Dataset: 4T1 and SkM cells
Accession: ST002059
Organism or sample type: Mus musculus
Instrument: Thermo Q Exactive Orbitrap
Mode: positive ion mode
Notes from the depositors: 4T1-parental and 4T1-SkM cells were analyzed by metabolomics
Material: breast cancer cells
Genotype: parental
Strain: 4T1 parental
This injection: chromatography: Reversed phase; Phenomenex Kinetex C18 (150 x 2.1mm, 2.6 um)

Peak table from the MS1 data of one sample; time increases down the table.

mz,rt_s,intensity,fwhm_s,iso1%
96.515,229,1.4e5,9,-
68.495,229,1.4e5,5,-
261.465,229,1.3e5,3,-
107.025,229,1.3e5,4,-
116.962,229,1.1e5,5,-
191.014,229,4.4e5,2,-
106.029,229,4.1e5,2,-
115.015,229,4.0e5,3,-
150.988,229,3.9e5,3,-
129.524,229,3.8e5,2,-
108.523,229,3.7e5,2,-
196.993,229,3.4e5,6,-
131.024,229,3.2e5,3,-
184.099,229,3.0e5,3,-
83.517,229,2.7e5,3,-
117.523,229,2.4e5,2,-
92.522,229,2.3e5,3,-
184.003,229,2.3e5,2,-
108.524,229,2.1e5,5,-
162.494,229,2.1e5,2,-
181.503,229,1.9e5,3,-
87.509,229,1.8e5,3,-
125.045,229,1.5e5,3,-
218.978,229,1.3e5,7,-
201.975,230,4.4e5,3,-
117.024,230,4.1e5,2,-
79.018,230,3.4e5,2,-
163.491,230,3.1e5,2,-
192.976,230,2.7e5,2,-
142.967,230,2.1e5,4,-
124.532,230,1.3e5,2,-
176.996,230,1.2e5,5,-
166.004,230,4.3e5,5,-
115.527,230,2.2e5,4,-
243.002,230,2.1e5,3,-
193.504,230,4.2e5,3,40
154.486,230,2.6e5,3,-
127.972,230,2.3e5,3,-
94.547,230,2.2e5,3,-
108.961,230,2.1e5,3,-
